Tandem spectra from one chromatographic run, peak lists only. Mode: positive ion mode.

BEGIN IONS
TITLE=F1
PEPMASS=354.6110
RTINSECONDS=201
79.020 100
121.993 8
244.014 8
252.018 7
264.049 8
270.027 11
278.032 30
279.039 7
291.252 6
296.040 18
296.067 11
300.047 8
301.065 6
308.049 8
310.058 12
314.077 6
318.013 6
318.067 9
322.066 10
326.047 11
333.055 8
336.078 6
350.060 8
END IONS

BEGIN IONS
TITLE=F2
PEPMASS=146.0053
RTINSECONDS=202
70.949 15
71.005 21
71.929 17
71.957 20
73.939 22
76.993 23
86.987 20
87.905 8
90.945 19
95.010 100
97.001 18
102.949 9
104.015 8
108.956 18
115.986 29
116.908 34
116.980 24
116.995 16
118.913 22
134.892 25
134.919 29
END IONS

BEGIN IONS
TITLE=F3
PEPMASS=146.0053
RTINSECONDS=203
70.956 14
71.934 7
72.929 24
86.002 7
86.094 5
86.992 38
87.867 7
87.898 4
88.939 6
88.970 10
90.932 5
94.001 6
95.008 100
95.074 6
95.997 32
98.962 5
100.944 5
104.013 16
104.907 6
106.009 4
107.975 8
108.959 5
109.986 6
116.909 12
117.911 5
118.903 4
118.992 4
134.905 4
END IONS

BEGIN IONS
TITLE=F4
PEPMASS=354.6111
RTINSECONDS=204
79.020 100
102.055 12
107.085 15
120.089 11
140.009 11
152.993 13
190.175 14
215.945 11
234.018 14
234.986 15
252.164 10
264.013 16
270.026 16
273.031 12
278.034 14
280.046 20
283.033 17
296.041 15
308.049 20
320.049 11
330.075 18
338.059 20
339.053 16
350.090 19
END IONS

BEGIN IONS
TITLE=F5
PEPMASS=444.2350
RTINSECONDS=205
119.085 3
133.100 3
135.118 5
147.117 5
148.037 4
150.052 4
163.145 3
175.149 9
176.035 18
177.018 7
178.050 3
179.032 3
189.166 14
190.170 5
191.184 3
194.045 100
195.046 5
205.048 4
208.069 3
236.057 17
367.191 16
384.214 5
385.208 10
386.207 3
402.229 7
403.238 3
426.230 6
444.239 42
END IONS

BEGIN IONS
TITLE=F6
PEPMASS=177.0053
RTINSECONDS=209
76.998 2
77.991 3
86.003 27
86.995 13
88.001 5
91.054 2
95.008 100
96.005 26
97.002 10
99.004 3
104.013 41
105.013 9
106.999 4
108.995 6
109.988 3
110.987 2
116.005 20
117.004 23
117.998 12
118.998 2
125.011 14
126.009 3
137.999 4
146.006 6
147.003 7
END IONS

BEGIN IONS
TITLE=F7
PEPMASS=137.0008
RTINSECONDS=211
74.010 4
74.975 3
76.999 3
77.987 6
86.001 14
86.992 48
87.928 5
87.995 3
91.974 4
92.023 3
95.008 100
95.999 60
97.002 10
100.983 4
102.011 3
102.955 3
104.015 44
104.997 3
108.009 4
108.955 2
108.995 6
116.004 11
118.016 2
125.011 16
END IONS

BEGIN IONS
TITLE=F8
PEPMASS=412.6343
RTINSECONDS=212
79.020 55
91.056 14
93.073 12
95.090 13
98.970 11
99.043 11
107.084 45
116.982 11
119.085 58
125.061 33
133.100 11
135.078 23
137.100 11
137.131 12
139.077 18
151.073 15
155.023 21
215.987 21
219.136 100
237.156 14
267.066 16
268.024 14
270.023 12
272.047 24
284.046 15
335.188 16
336.181 11
390.095 13
END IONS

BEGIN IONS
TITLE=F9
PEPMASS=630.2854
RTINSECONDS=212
107.084 5
133.100 7
149.132 9
216.064 53
217.071 7
218.080 5
244.061 5
262.069 9
268.096 19
314.105 6
374.121 9
404.222 34
405.224 10
422.233 100
423.237 28
450.227 15
464.245 13
468.239 22
478.217 5
482.255 30
483.258 9
496.239 6
510.251 33
511.255 9
524.271 5
528.261 38
529.264 11
630.293 16
END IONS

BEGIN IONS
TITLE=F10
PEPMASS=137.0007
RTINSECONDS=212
70.956 5
77.000 4
77.987 34
78.009 13
78.991 11
83.018 5
84.956 3
86.002 28
86.992 87
87.929 9
87.996 8
95.008 100
95.128 6
95.998 75
96.997 17
97.033 5
97.991 4
99.009 7
99.990 7
102.953 3
102.969 4
104.014 57
105.942 5
109.987 7
116.003 36
116.994 14
125.008 5
129.002 5
END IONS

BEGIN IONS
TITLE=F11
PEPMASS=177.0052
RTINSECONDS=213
77.991 4
78.987 3
85.987 3
86.003 23
86.994 16
87.998 5
91.054 3
95.008 100
96.006 25
97.001 8
97.997 4
104.014 49
105.012 8
106.998 6
108.008 2
108.994 9
116.005 20
117.004 20
117.999 9
125.011 15
126.008 9
146.007 9
147.004 12
END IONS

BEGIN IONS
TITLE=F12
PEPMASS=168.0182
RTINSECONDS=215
78.012 14
88.011 4
91.986 18
92.994 16
96.024 4
97.003 4
99.010 16
99.999 77
100.998 25
101.998 100
102.968 15
108.016 86
109.004 29
110.009 30
111.006 16
111.056 4
112.995 5
119.001 7
120.974 10
121.023 4
121.977 7
131.010 4
138.019 31
138.989 20
139.996 8
140.921 5
151.997 7
155.021 4
END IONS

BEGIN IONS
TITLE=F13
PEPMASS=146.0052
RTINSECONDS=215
70.956 35
71.049 11
71.924 5
86.002 26
86.992 66
87.963 9
88.001 6
90.942 31
94.033 7
95.009 100
95.997 46
98.963 10
98.999 10
100.940 5
102.947 7
104.012 90
106.915 5
107.915 9
108.918 7
108.962 27
116.006 20
116.908 24
118.908 9
120.965 8
125.007 7
134.920 33
136.913 5
138.950 8
END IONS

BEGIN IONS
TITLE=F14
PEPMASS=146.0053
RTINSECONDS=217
72.933 9
76.998 13
77.989 35
86.001 33
86.993 47
88.966 18
90.949 37
91.948 15
95.007 100
95.999 60
97.007 17
99.004 34
104.013 61
106.978 26
108.959 14
116.004 15
116.910 10
116.973 13
117.914 27
123.946 13
124.990 25
127.965 21
128.968 11
134.919 25
135.920 20
136.912 19
136.940 17
137.932 25
END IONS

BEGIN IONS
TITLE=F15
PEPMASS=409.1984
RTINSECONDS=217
107.049 16
123.042 8
135.044 100
136.048 14
137.059 13
147.044 10
159.043 36
159.079 11
160.048 8
161.058 9
171.083 7
189.090 13
191.106 16
195.080 8
211.074 19
213.090 17
215.107 10
219.079 7
237.093 9
277.084 8
281.078 23
283.100 22
293.089 8
320.103 9
335.125 75
336.133 15
353.140 16
391.191 16
END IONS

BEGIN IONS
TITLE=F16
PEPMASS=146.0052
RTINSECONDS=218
70.956 31
72.936 9
73.936 17
74.932 6
79.017 7
80.013 8
86.002 8
86.993 46
88.949 6
88.966 11
90.946 24
93.981 8
95.009 100
95.998 24
99.009 7
99.964 9
100.960 6
104.016 47
107.000 7
108.924 6
108.957 8
116.910 11
119.926 10
124.987 22
134.919 19
135.921 12
137.956 12
139.926 9
END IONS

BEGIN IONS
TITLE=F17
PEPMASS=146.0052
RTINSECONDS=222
70.956 11
71.924 27
72.936 16
74.941 13
77.988 21
86.004 100
86.992 38
88.966 41
90.948 8
95.010 62
95.997 58
100.941 12
103.974 17
104.012 71
106.977 9
107.961 18
109.959 6
116.004 19
116.910 29
116.997 21
128.927 11
134.919 47
135.929 22
142.944 13
END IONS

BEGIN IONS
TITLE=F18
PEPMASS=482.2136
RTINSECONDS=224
109.101 3
230.042 3
242.041 3
244.059 4
254.081 3
256.060 4
264.067 3
270.078 4
282.074 7
294.112 6
296.089 3
298.073 3
306.112 4
308.126 3
310.108 4
322.109 4
338.134 3
340.115 6
350.140 3
352.116 3
396.143 4
408.182 16
409.188 3
420.215 12
436.212 22
437.214 3
464.208 100
465.211 18
END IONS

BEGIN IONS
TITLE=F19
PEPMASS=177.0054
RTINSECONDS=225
76.997 6
77.977 2
78.976 3
86.003 38
86.990 11
87.997 6
91.055 3
95.008 100
96.006 39
97.005 11
99.004 3
101.979 4
103.852 2
104.014 52
105.010 16
107.003 3
108.003 5
108.994 10
109.985 4
116.004 27
117.003 30
118.000 12
125.010 17
126.008 10
137.999 4
140.969 3
147.005 14
END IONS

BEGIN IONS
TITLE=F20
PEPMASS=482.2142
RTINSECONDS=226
192.045 13
256.075 12
267.062 21
280.096 20
293.103 11
310.105 14
319.123 14
322.117 19
329.118 13
340.121 25
350.146 27
352.738 14
361.162 13
364.146 13
366.178 12
367.180 16
390.152 14
404.013 18
408.177 15
409.185 14
421.226 17
436.213 48
437.211 31
453.272 12
458.911 16
464.207 100
465.215 18
465.294 13
END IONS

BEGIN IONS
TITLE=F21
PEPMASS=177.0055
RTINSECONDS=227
76.981 3
76.999 13
78.990 4
86.002 36
87.001 8
87.992 15
91.056 6
95.008 100
96.006 40
96.060 2
96.999 10
100.991 2
104.013 61
105.011 23
106.999 4
108.011 4
108.995 8
110.991 2
116.005 24
117.003 19
117.999 11
118.992 5
125.013 8
126.008 7
127.005 3
145.959 2
146.006 7
147.008 9
END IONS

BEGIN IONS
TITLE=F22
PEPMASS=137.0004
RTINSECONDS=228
73.979 6
77.984 12
86.003 19
86.990 83
87.093 2
87.994 11
95.009 100
95.997 52
96.025 7
97.001 7
100.982 7
101.997 5
102.953 5
103.989 2
104.012 32
108.010 5
109.987 5
116.005 32
116.995 6
120.964 4
126.012 3
END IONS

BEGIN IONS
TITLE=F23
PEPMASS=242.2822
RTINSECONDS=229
84.958 11
91.055 6
129.064 7
132.941 4
139.976 4
163.980 6
168.970 4
170.950 4
182.000 8
182.974 6
183.995 5
184.983 5
185.982 5
200.002 29
220.076 6
242.283 100
END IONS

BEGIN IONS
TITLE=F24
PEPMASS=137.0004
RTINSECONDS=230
77.001 16
77.988 74
78.992 9
86.003 16
86.107 7
86.993 96
87.114 5
87.879 3
88.000 17
94.978 8
95.009 85
95.924 4
95.998 100
97.004 25
100.988 11
102.952 5
103.925 13
104.013 63
108.015 9
115.994 7
121.950 7
125.009 21
END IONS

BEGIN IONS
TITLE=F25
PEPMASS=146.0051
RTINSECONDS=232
70.959 22
71.926 11
77.986 12
78.982 8
86.002 29
86.045 25
86.992 49
87.999 16
89.940 11
90.947 21
91.946 11
95.007 63
95.998 61
97.005 16
101.941 6
104.013 100
104.921 7
106.922 19
108.957 9
116.005 11
116.909 19
117.002 10
123.992 12
125.858 5
126.970 30
131.969 8
134.918 8
136.916 15
END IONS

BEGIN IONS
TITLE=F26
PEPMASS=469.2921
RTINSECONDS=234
83.048 34
84.055 4
107.083 6
119.080 4
121.101 4
133.098 3
135.115 5
137.134 8
145.062 4
161.059 6
177.055 5
187.038 5
189.163 5
201.052 6
201.089 4
215.068 4
215.105 6
243.101 82
244.104 12
261.108 14
285.147 4
309.149 4
433.274 100
434.275 20
435.277 5
451.284 85
452.288 20
469.295 22
END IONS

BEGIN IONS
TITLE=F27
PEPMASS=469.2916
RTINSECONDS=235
83.048 52
91.057 8
95.088 8
121.100 9
131.050 10
135.045 8
155.067 7
161.061 11
163.038 69
174.063 12
177.055 9
189.085 10
189.163 38
205.050 17
214.098 7
215.107 8
243.101 86
244.104 7
261.113 19
269.026 7
269.069 8
271.009 8
353.215 11
371.221 46
433.276 100
434.281 18
451.283 55
452.281 20
END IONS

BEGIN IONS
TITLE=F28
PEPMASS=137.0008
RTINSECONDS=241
76.999 7
77.987 25
86.004 20
86.023 6
86.992 55
87.926 3
87.999 5
95.009 100
95.042 4
95.998 59
104.014 35
105.006 6
116.004 13
117.999 6
118.946 10
125.007 6
END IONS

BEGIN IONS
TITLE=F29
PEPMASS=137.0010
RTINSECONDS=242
77.003 9
77.987 6
78.978 11
86.002 19
86.991 100
87.929 10
95.008 40
95.999 89
104.014 73
106.999 13
109.985 11
116.008 9
END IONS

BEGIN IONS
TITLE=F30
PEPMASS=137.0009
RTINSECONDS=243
77.986 32
78.008 11
86.001 14
86.992 58
90.945 12
95.008 95
95.998 100
97.004 6
102.953 11
103.985 9
104.015 61
109.053 12
116.004 12
125.010 42
END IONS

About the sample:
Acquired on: Maxis II HD Bruker q-TOF
Run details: run type: standard
Title: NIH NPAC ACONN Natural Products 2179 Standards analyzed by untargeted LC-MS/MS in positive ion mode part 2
